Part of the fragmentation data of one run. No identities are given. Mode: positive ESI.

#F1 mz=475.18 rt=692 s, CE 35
No.,ProductMz,rel. int.
1,132.93,999
2,141.05,314
3,294.84,505
4,303.62,410
5,324.99,764
6,336.88,527
7,338.97,303
8,414.97,671
9,433.65,601
10,457.28,890

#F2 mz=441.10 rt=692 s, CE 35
No.,ProductMz,rel. int.
1,162.92,83
2,180.93,89
3,260.97,138
4,279.06,999
5,342.96,852

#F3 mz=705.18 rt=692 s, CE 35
No.,ProductMz,rel. int.
1,329.33,107
2,445.23,99
3,525.36,224
4,532.94,175
5,543.17,837
6,559.21,155
7,607.09,287
8,615.07,83
9,645.11,999
10,687.13,72

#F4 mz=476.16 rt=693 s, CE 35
No.,ProductMz,rel. int.
1,133.99,191
2,134.95,999
3,162.80,217
4,180.86,165
5,296.85,235
6,312.28,135
7,339.07,138
8,342.62,249
9,343.62,882
10,458.47,344

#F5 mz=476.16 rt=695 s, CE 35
No.,ProductMz,rel. int.
1,133.95,999
2,162.86,245
3,180.94,212
4,295.98,133
5,306.88,111
6,324.87,241
7,342.87,645
8,458.11,59

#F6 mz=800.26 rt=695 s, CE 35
No.,ProductMz,rel. int.
1,324.39,132
2,325.01,552
3,342.93,44
4,486.73,999
5,504.66,58
6,648.78,461
7,666.57,57

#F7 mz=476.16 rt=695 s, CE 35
No.,ProductMz,rel. int.
1,133.68,712
2,134.84,851
3,162.87,296
4,163.99,226
5,180.85,241
6,325.79,456
7,342.96,347
8,343.88,999
9,348.17,248
10,459.07,250

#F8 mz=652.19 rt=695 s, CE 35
No.,ProductMz,rel. int.
1,338.27,279
2,338.87,999
3,356.77,226
4,489.87,45

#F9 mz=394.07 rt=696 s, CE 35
No.,ProductMz,rel. int.
1,133.87,736
2,206.94,69
3,224.89,88
4,242.81,739
5,260.85,999
6,375.95,68

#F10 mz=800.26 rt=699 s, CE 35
No.,ProductMz,rel. int.
1,324.16,109
2,324.94,733
3,342.99,61
4,486.17,142
5,486.77,999
6,504.59,65
7,648.76,490
8,666.92,57
9,782.14,47

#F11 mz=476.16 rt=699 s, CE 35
No.,ProductMz,rel. int.
1,133.88,757
2,134.87,702
3,162.99,791
4,164.04,729
5,288.15,293
6,297.14,279
7,324.67,544
8,325.86,999
9,342.90,666
10,344.01,716

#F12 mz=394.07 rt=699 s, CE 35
No.,ProductMz,rel. int.
1,133.90,738
2,206.90,56
3,224.80,81
4,242.80,754
5,260.81,999
6,375.92,63

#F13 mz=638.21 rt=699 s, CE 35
No.,ProductMz,rel. int.
1,288.78,95
2,306.78,156
3,324.31,134
4,324.99,999
5,342.26,83
6,342.86,904
7,486.25,109
8,486.92,926
9,504.10,83
10,504.90,695

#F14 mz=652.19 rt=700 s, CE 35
No.,ProductMz,rel. int.
1,338.25,185
2,338.93,999
3,356.71,172
4,553.86,49

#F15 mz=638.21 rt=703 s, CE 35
No.,ProductMz,rel. int.
1,288.92,54
2,307.04,46
3,324.14,89
4,324.98,999
5,342.97,333
6,486.25,169
7,486.91,874
8,504.24,44
9,504.88,227
10,620.00,66

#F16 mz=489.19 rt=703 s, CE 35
No.,ProductMz,rel. int.
1,146.91,999
2,163.22,125
3,219.18,91
4,351.46,186
5,353.06,162
6,355.82,584
7,390.97,706
8,391.65,599
9,400.04,104
10,426.93,158

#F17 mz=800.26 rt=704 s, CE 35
No.,ProductMz,rel. int.
1,289.01,86
2,306.83,83
3,324.87,780
4,485.76,58
5,486.90,999
6,504.42,91
7,505.17,48
8,648.49,194
9,649.14,239
10,666.69,58

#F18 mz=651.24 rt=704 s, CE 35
No.,ProductMz,rel. int.
1,308.58,345
2,312.86,157
3,456.25,921
4,479.56,261
5,489.16,250
6,517.93,999
7,519.90,217
8,550.44,189
9,552.49,270
10,632.46,202

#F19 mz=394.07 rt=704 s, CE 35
No.,ProductMz,rel. int.
1,133.88,600
2,206.95,48
3,224.82,75
4,242.88,671
5,260.89,999
6,375.85,63

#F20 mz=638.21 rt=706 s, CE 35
No.,ProductMz,rel. int.
1,288.89,44
2,306.87,43
3,324.85,999
4,342.27,51
5,342.93,179
6,486.22,144
7,486.95,835
8,504.29,67
9,504.93,200
10,620.02,46

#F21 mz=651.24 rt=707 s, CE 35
No.,ProductMz,rel. int.
1,295.11,172
2,324.14,444
3,356.22,361
4,456.37,354
5,488.90,365
6,500.23,256
7,515.17,195
8,517.96,999
9,551.05,628
10,552.94,825

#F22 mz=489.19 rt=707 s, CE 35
No.,ProductMz,rel. int.
1,147.00,406
2,249.03,224
3,308.40,224
4,327.44,171
5,356.28,295
6,386.35,539
7,391.00,999
8,445.10,402
9,470.79,527
10,471.99,384

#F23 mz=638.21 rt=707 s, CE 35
No.,ProductMz,rel. int.
1,288.44,100
2,324.80,928
3,325.76,921
4,342.88,322
5,343.95,157
6,487.18,725
7,487.93,999
8,504.71,137
9,505.85,341
10,541.05,209

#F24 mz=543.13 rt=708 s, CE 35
No.,ProductMz,rel. int.
1,252.02,65
2,299.02,123
3,354.65,57
4,380.95,289
5,440.05,63
6,444.81,999
7,445.48,49
8,453.31,250
9,483.32,117
10,525.17,220

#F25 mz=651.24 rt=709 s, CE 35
No.,ProductMz,rel. int.
1,305.11,95
2,324.17,293
3,407.46,111
4,418.04,135
5,456.35,194
6,489.30,222
7,503.87,122
8,504.80,119
9,518.05,381
10,552.97,999

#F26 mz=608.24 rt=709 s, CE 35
No.,ProductMz,rel. int.
1,288.90,321
2,324.88,987
3,339.32,135
4,342.82,187
5,427.74,144
6,486.90,999
7,504.70,184
8,510.04,107
9,563.92,103
10,589.98,159

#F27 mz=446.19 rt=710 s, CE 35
No.,ProductMz,rel. int.
1,159.20,262
2,174.67,870
3,313.47,199
4,318.10,999
5,348.09,199
6,391.05,298
7,428.75,454

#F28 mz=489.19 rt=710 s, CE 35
No.,ProductMz,rel. int.
1,147.09,723
2,212.68,669
3,291.07,416
4,342.97,767
5,346.26,265
6,351.42,814
7,356.06,999
8,390.96,671
9,403.48,757
10,471.03,280

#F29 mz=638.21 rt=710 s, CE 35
No.,ProductMz,rel. int.
1,308.01,82
2,324.82,752
3,325.91,840
4,342.68,184
5,343.82,226
6,486.75,335
7,487.93,999
8,504.77,131
9,505.78,131
10,540.93,183

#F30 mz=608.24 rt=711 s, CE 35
No.,ProductMz,rel. int.
1,306.91,97
2,324.98,999
3,342.80,149
4,377.03,106
5,456.48,93
6,475.00,109
7,486.05,137
8,486.90,358
9,504.97,326
10,590.06,85

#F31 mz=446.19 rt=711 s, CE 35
No.,ProductMz,rel. int.
1,162.63,203
2,172.36,171
3,264.83,152
4,284.30,678
5,311.68,289
6,330.93,161
7,348.78,246
8,402.83,224
9,428.34,999
10,429.15,147

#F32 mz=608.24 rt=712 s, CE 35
No.,ProductMz,rel. int.
1,181.01,99
2,283.53,64
3,325.04,64
4,399.07,251
5,463.32,64
6,472.77,51
7,487.93,172
8,510.97,999
9,574.00,132
10,590.96,54

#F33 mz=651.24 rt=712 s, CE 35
No.,ProductMz,rel. int.
1,325.04,109
2,338.90,734
3,342.73,188
4,357.08,134
5,486.33,919
6,516.32,251
7,530.79,139
8,548.68,149
9,553.77,999
10,613.90,217

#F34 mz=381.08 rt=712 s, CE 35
No.,ProductMz,rel. int.
1,233.93,615
2,247.24,466
3,247.97,725
4,276.10,410
5,283.06,999
6,327.45,255
7,344.16,330
8,345.14,340
9,362.16,215
10,363.20,553

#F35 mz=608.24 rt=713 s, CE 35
No.,ProductMz,rel. int.
1,180.96,153
2,288.94,111
3,306.95,203
4,324.90,999
5,342.97,278
6,485.48,149
7,486.88,942
8,504.84,438
9,509.86,185
10,590.09,229

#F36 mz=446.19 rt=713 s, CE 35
No.,ProductMz,rel. int.
1,264.88,215
2,283.87,697
3,291.43,237
4,348.96,307
5,372.10,183
6,428.18,999

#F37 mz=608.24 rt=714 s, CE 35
No.,ProductMz,rel. int.
1,184.10,104
2,271.24,90
3,317.71,171
4,326.17,131
5,447.00,96
6,470.95,101
7,505.41,192
8,511.08,999
9,572.85,165
10,590.87,190

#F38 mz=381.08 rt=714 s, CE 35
No.,ProductMz,rel. int.
1,232.19,318
2,234.15,490
3,247.98,999
4,260.96,278
5,278.01,317
6,283.05,529
7,327.23,287
8,345.37,362
9,361.97,559
10,363.19,474

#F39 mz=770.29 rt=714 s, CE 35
No.,ProductMz,rel. int.
1,271.00,50
2,288.91,199
3,306.77,89
4,324.91,999
5,342.37,96
6,343.08,41
7,468.64,62
8,486.93,822
9,648.82,176

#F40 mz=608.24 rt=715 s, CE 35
No.,ProductMz,rel. int.
1,289.95,158
2,325.87,157
3,338.72,233
4,427.86,135
5,462.60,142
6,487.82,464
7,510.67,999
8,511.35,224
9,519.09,536
10,591.14,313

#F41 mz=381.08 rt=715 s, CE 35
No.,ProductMz,rel. int.
1,233.15,199
2,234.18,508
3,247.96,999
4,260.91,324
5,278.16,462
6,283.07,217
7,292.53,206
8,321.15,290
9,362.08,259
10,363.06,257

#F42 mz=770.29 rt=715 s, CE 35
No.,ProductMz,rel. int.
1,271.02,145
2,288.45,91
3,289.07,79
4,324.92,999
5,343.02,137
6,421.07,47
7,486.74,756
8,648.82,202
9,671.72,170

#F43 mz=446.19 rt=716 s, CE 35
No.,ProductMz,rel. int.
1,176.93,129
2,265.00,90
3,284.92,400
4,299.95,77
5,324.10,588
6,345.67,104
7,348.93,314
8,358.13,83
9,416.79,108
10,428.75,999

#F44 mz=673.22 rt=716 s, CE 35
No.,ProductMz,rel. int.
1,331.20,376
2,335.56,159
3,428.13,124
4,489.35,360
5,537.18,138
6,554.06,156
7,569.22,338
8,569.91,396
9,574.80,999
10,655.24,247

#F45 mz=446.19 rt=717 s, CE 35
No.,ProductMz,rel. int.
1,223.19,158
2,255.15,243
3,285.13,281
4,324.02,433
5,335.68,279
6,349.02,999
7,355.20,433
8,369.38,255
9,410.90,268
10,428.88,914

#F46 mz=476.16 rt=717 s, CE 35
No.,ProductMz,rel. int.
1,162.88,332
2,239.92,106
3,288.76,106
4,307.04,105
5,324.94,529
6,329.35,439
7,373.03,108
8,440.24,126
9,441.31,88
10,458.21,999

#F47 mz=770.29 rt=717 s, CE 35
No.,ProductMz,rel. int.
1,240.92,48
2,288.96,117
3,324.86,999
4,343.07,54
5,486.00,57
6,486.86,667
7,504.59,106
8,649.10,202

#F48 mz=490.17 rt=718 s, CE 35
No.,ProductMz,rel. int.
1,147.97,999
2,343.13,60
3,472.11,64

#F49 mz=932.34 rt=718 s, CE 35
No.,ProductMz,rel. int.
1,288.92,61
2,324.72,479
3,486.86,999
4,504.87,72
5,648.70,523
6,666.73,61
7,770.19,58

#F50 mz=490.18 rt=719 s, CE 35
No.,ProductMz,rel. int.
1,147.98,999

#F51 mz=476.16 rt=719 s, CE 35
No.,ProductMz,rel. int.
1,133.98,240
2,144.79,57
3,162.84,592
4,180.44,46
5,240.18,125
6,288.97,98
7,306.63,187
8,324.82,999
9,378.09,60
10,458.10,311

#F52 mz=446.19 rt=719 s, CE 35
No.,ProductMz,rel. int.
1,255.10,128
2,285.04,360
3,310.60,204
4,312.66,102
5,324.11,429
6,349.09,999
7,355.11,124
8,357.27,134
9,360.19,266
10,428.58,567

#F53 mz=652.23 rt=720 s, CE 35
No.,ProductMz,rel. int.
1,270.94,84
2,288.96,229
3,306.62,69
4,324.84,999
5,342.81,200
6,486.27,230
7,486.91,553
8,504.83,282
9,553.89,60
10,634.09,109

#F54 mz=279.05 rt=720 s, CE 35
No.,ProductMz,rel. int.
1,180.89,66
2,260.92,999

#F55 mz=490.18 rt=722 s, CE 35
No.,ProductMz,rel. int.
1,147.91,999

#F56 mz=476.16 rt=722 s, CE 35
No.,ProductMz,rel. int.
1,133.92,284
2,145.00,43
3,162.88,585
4,270.79,143
5,288.79,193
6,306.74,231
7,324.27,126
8,324.97,999
9,342.80,100
10,458.09,357

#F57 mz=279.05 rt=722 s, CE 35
No.,ProductMz,rel. int.
1,180.76,84
2,260.92,999

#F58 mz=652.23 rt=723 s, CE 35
No.,ProductMz,rel. int.
1,270.97,160
2,288.34,189
3,289.01,253
4,324.32,248
5,324.96,999
6,343.00,223
7,486.80,985
8,504.76,320
9,553.95,125
10,634.03,190

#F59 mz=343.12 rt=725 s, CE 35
No.,ProductMz,rel. int.
1,162.86,53
2,288.85,41
3,324.85,999

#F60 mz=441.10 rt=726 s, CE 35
No.,ProductMz,rel. int.
1,164.82,167
2,191.16,354
3,197.28,167
4,260.88,384
5,279.06,276
6,324.98,999
7,342.80,168
8,351.73,287
9,375.21,259
10,422.81,863

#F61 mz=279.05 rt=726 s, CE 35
No.,ProductMz,rel. int.
1,109.00,96
2,141.88,79
3,155.22,57
4,180.92,569
5,218.86,85
6,235.92,87
7,237.15,170
8,251.07,128
9,261.00,999
10,263.32,79

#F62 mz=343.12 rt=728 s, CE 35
No.,ProductMz,rel. int.
1,162.85,49
2,324.90,999

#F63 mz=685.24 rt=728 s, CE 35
No.,ProductMz,rel. int.
1,270.69,133
2,288.93,127
3,324.88,228
4,486.85,532
5,487.97,318
6,505.09,186
7,606.46,162
8,648.93,999
9,666.50,221
10,667.11,137

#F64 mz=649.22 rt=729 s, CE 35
No.,ProductMz,rel. int.
1,288.78,69
2,324.87,999
3,486.78,942
4,612.83,82

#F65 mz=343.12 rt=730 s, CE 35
No.,ProductMz,rel. int.
1,288.93,42
2,324.88,999

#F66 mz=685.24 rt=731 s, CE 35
No.,ProductMz,rel. int.
1,271.79,294
2,325.16,626
3,326.16,247
4,342.42,539
5,486.34,175
6,487.14,715
7,504.83,294
8,648.60,999
9,666.89,751
10,667.74,624

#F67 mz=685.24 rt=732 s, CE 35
No.,ProductMz,rel. int.
1,432.73,192
2,486.91,895
3,487.72,213
4,504.99,424
5,514.14,329
6,640.22,170
7,648.90,650
8,665.15,360
9,666.72,999
10,667.55,201

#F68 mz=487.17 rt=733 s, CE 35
No.,ProductMz,rel. int.
1,162.87,245
2,271.14,139
3,288.64,149
4,307.18,59
5,324.90,999
6,334.29,91
7,375.19,399
8,396.90,146
9,451.19,54
10,456.99,112

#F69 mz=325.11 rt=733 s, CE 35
No.,ProductMz,rel. int.
1,127.98,220
2,144.78,526
3,145.89,494
4,162.76,904
5,163.81,999
6,269.04,380
7,270.18,470
8,271.98,697
9,289.85,818
10,308.18,197

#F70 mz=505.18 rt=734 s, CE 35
No.,ProductMz,rel. int.
1,196.99,695
2,242.17,454
3,296.34,635
4,324.83,370
5,335.38,826
6,336.65,267
7,342.50,940
8,406.92,505
9,486.74,999
10,488.20,371

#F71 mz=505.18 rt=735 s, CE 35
No.,ProductMz,rel. int.
1,197.02,386
2,254.24,999
3,263.31,201
4,282.23,153
5,296.40,806
6,312.83,426
7,324.80,403
8,335.51,391
9,343.30,176
10,445.85,253

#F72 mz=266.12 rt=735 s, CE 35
No.,ProductMz,rel. int.
1,230.04,49
2,248.07,999

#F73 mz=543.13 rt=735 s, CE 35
No.,ProductMz,rel. int.
1,363.06,184
2,371.38,63
3,381.12,999
4,483.22,46

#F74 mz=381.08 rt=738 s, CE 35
No.,ProductMz,rel. int.
1,200.96,148
2,218.84,999
3,289.99,97
4,290.62,317
5,291.27,105
6,335.16,52
7,353.32,103
8,363.03,148

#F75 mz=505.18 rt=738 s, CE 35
No.,ProductMz,rel. int.
1,153.04,294
2,163.05,671
3,195.08,372
4,236.09,334
5,255.04,414
6,295.15,675
7,309.42,296
8,326.01,999
9,447.27,331
10,487.15,511

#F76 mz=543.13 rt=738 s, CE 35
No.,ProductMz,rel. int.
1,363.11,154
2,381.06,999

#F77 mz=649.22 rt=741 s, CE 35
No.,ProductMz,rel. int.
1,271.91,258
2,288.64,272
3,289.87,217
4,325.03,818
5,325.83,999
6,362.85,149
7,470.03,251
8,487.87,392
9,489.34,274
10,621.18,386

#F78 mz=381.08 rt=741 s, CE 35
No.,ProductMz,rel. int.
1,201.10,353
2,218.96,999
3,238.03,133
4,241.17,97
5,289.97,133
6,290.90,797
7,361.65,51
8,363.33,60

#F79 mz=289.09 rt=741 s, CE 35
No.,ProductMz,rel. int.
1,126.89,330
2,144.83,111
3,162.80,92
4,180.80,97
5,199.03,105
6,241.01,97
7,243.04,80
8,252.92,259
9,261.03,82
10,271.09,999

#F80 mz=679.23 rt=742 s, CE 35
No.,ProductMz,rel. int.
1,289.01,689
2,319.06,802
3,324.94,999
4,354.25,897
5,515.87,463
6,516.91,374
7,588.56,410
8,597.65,597
9,661.73,436
10,679.47,833

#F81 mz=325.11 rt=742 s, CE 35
No.,ProductMz,rel. int.
1,162.84,88
2,164.85,107
3,254.96,98
4,260.22,82
5,260.83,111
6,272.87,307
7,288.86,218
8,290.37,317
9,291.00,999
10,309.06,161

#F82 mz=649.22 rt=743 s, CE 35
No.,ProductMz,rel. int.
1,241.90,64
2,271.02,106
3,272.25,82
4,288.78,273
5,306.99,92
6,324.99,999
7,325.99,668
8,487.04,97
9,487.97,357
10,489.11,241

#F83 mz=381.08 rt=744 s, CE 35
No.,ProductMz,rel. int.
1,200.90,323
2,218.90,999
3,290.77,698
4,299.52,43
5,321.09,66
6,335.35,55
7,363.08,110

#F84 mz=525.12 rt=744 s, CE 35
No.,ProductMz,rel. int.
1,363.07,999

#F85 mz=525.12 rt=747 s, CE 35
No.,ProductMz,rel. int.
1,363.08,999

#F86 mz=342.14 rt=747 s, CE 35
No.,ProductMz,rel. int.
1,179.97,123
2,288.88,298
3,325.00,999

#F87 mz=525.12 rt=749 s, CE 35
No.,ProductMz,rel. int.
1,363.14,999

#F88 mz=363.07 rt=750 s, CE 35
No.,ProductMz,rel. int.
1,211.94,86
2,271.98,192
3,273.22,999
4,281.03,748
5,281.65,400
6,316.97,134
7,327.04,314
8,345.04,162
9,353.00,395
10,353.66,91

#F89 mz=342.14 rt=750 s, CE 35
No.,ProductMz,rel. int.
1,179.92,58
2,252.85,61
3,271.21,40
4,280.40,47
5,284.33,71
6,288.84,472
7,307.14,56
8,325.03,999

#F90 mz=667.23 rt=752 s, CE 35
No.,ProductMz,rel. int.
1,254.10,240
2,259.98,114
3,271.26,145
4,289.00,142
5,324.97,999
6,325.95,579
7,454.21,132
8,486.54,332
9,487.65,386
10,648.75,343

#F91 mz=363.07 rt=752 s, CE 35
No.,ProductMz,rel. int.
1,191.14,170
2,272.10,195
3,273.01,999
4,281.07,440
5,282.01,171
6,288.30,108
7,290.83,120
8,326.96,572
9,344.28,136
10,353.49,332

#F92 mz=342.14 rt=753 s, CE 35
No.,ProductMz,rel. int.
1,145.00,40
2,180.02,62
3,258.85,57
4,271.02,69
5,288.79,389
6,307.05,44
7,325.00,999

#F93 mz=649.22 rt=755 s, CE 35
No.,ProductMz,rel. int.
1,259.13,40
2,270.85,145
3,287.94,44
4,288.92,223
5,324.96,999
6,485.56,65
7,486.81,291

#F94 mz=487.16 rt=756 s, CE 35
No.,ProductMz,rel. int.
1,234.09,438
2,235.10,263
3,258.22,359
4,275.80,285
5,289.43,400
6,295.12,496
7,306.99,432
8,324.71,999
9,451.26,223
10,469.27,826

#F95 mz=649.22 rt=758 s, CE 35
No.,ProductMz,rel. int.
1,222.98,45
2,270.97,53
3,288.75,191
4,324.88,999
5,486.69,240
6,558.45,47

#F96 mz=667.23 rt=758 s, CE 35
No.,ProductMz,rel. int.
1,288.79,149
2,324.41,159
3,325.05,999
4,468.93,72
5,486.59,444
6,487.64,74
7,495.46,54
8,648.83,424

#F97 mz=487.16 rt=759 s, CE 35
No.,ProductMz,rel. int.
1,179.31,182
2,233.96,302
3,243.85,225
4,252.21,338
5,306.99,999
6,371.33,652
7,390.12,144
8,396.75,896
9,414.45,312
10,456.96,195

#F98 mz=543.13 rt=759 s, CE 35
No.,ProductMz,rel. int.
1,363.08,87
2,381.05,999
3,453.09,60

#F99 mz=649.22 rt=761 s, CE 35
No.,ProductMz,rel. int.
1,216.58,69
2,241.02,62
3,271.03,112
4,288.71,288
5,324.88,999
6,471.05,58
7,478.23,57
8,486.43,269
9,543.60,51
10,619.79,59

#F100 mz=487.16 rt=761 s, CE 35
No.,ProductMz,rel. int.
1,162.98,462
2,233.67,328
3,248.82,312
4,252.41,278
5,276.23,558
6,324.99,774
7,338.48,693
8,367.12,350
9,396.85,999
10,433.49,267

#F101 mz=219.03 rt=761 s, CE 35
No.,ProductMz,rel. int.
1,85.99,330
2,87.95,392
3,129.82,170
4,147.14,235
5,173.21,231
6,174.95,413
7,183.22,376
8,200.01,239
9,201.07,999
10,202.00,398

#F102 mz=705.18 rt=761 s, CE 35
No.,ProductMz,rel. int.
1,381.03,89
2,525.11,130
3,533.19,88
4,543.12,999

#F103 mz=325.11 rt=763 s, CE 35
No.,ProductMz,rel. int.
1,145.85,46
2,162.79,72
3,163.85,53
4,253.82,55
5,259.78,119
6,269.19,118
7,271.97,248
8,289.90,999
9,308.04,82

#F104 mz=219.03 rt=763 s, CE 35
No.,ProductMz,rel. int.
1,71.00,268
2,84.06,427
3,155.03,295
4,175.03,832
5,182.88,604
6,183.99,565
7,190.92,804
8,200.24,823
9,201.21,999
10,202.00,292

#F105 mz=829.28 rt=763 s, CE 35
No.,ProductMz,rel. int.
1,325.12,866
2,326.20,785
3,478.41,846
4,486.78,999
5,500.36,682
6,515.10,905

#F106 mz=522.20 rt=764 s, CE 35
No.,ProductMz,rel. int.
1,221.07,137
2,270.42,137
3,298.35,210
4,324.96,999
5,342.60,188
6,362.10,317
7,470.28,122
8,486.27,375
9,487.06,460
10,504.07,110

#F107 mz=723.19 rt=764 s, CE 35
No.,ProductMz,rel. int.
1,263.31,179
2,381.06,564
3,453.14,260
4,513.11,252
5,517.17,232
6,532.15,999
7,561.15,426
8,590.30,583
9,591.23,234
10,624.89,315

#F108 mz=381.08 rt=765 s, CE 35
No.,ProductMz,rel. int.
1,200.99,280
2,218.96,999
3,235.14,86
4,281.28,109
5,290.51,639
6,291.18,123
7,335.26,62
8,350.24,184
9,362.82,110
10,364.20,98

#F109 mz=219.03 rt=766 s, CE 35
No.,ProductMz,rel. int.
1,129.94,164
2,149.14,220
3,175.05,316
4,182.25,197
5,183.93,381
6,190.97,135
7,199.99,183
8,200.97,999
9,202.08,266
10,202.98,258

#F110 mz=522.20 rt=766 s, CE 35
No.,ProductMz,rel. int.
1,179.15,171
2,180.62,167
3,270.28,129
4,324.86,999
5,342.70,455
6,422.36,160
7,486.32,386
8,487.00,341
9,504.39,313
10,513.85,264

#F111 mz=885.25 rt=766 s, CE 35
No.,ProductMz,rel. int.
1,543.31,999
2,603.06,181

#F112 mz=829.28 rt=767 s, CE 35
No.,ProductMz,rel. int.
1,324.89,188
2,398.95,219
3,515.08,999
4,576.61,390
5,626.94,155
6,770.60,245

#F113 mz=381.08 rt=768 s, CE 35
No.,ProductMz,rel. int.
1,201.00,679
2,204.00,133
3,219.02,999
4,235.28,46
5,280.68,98
6,288.96,42
7,290.00,194
8,291.04,177
9,321.13,44

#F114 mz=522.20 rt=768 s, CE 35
No.,ProductMz,rel. int.
1,269.30,112
2,270.56,362
3,288.96,271
4,296.46,298
5,324.79,999
6,342.95,334
7,368.46,93
8,477.41,154
9,487.06,197
10,504.58,355

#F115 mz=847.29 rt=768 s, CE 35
No.,ProductMz,rel. int.
1,743.43,999
2,829.48,943

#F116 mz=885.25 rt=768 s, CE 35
No.,ProductMz,rel. int.
1,840.96,999

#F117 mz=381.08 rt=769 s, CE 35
No.,ProductMz,rel. int.
1,200.91,415
2,201.84,476
3,204.03,72
4,218.99,706
5,220.04,999
6,234.98,61
7,291.29,122
8,291.95,44
9,319.83,42
10,364.15,180

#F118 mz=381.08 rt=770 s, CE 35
No.,ProductMz,rel. int.
1,200.96,523
2,218.97,999
3,291.06,199
4,363.13,92

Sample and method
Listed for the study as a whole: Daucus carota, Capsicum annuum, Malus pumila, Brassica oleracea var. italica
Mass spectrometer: LTQ-FT (Thermo Fisher Scientific)
Sample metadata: isolate: KDRI2022_SE62_KP014; organism: Cucurbita maxima; tissue: fruit
Project: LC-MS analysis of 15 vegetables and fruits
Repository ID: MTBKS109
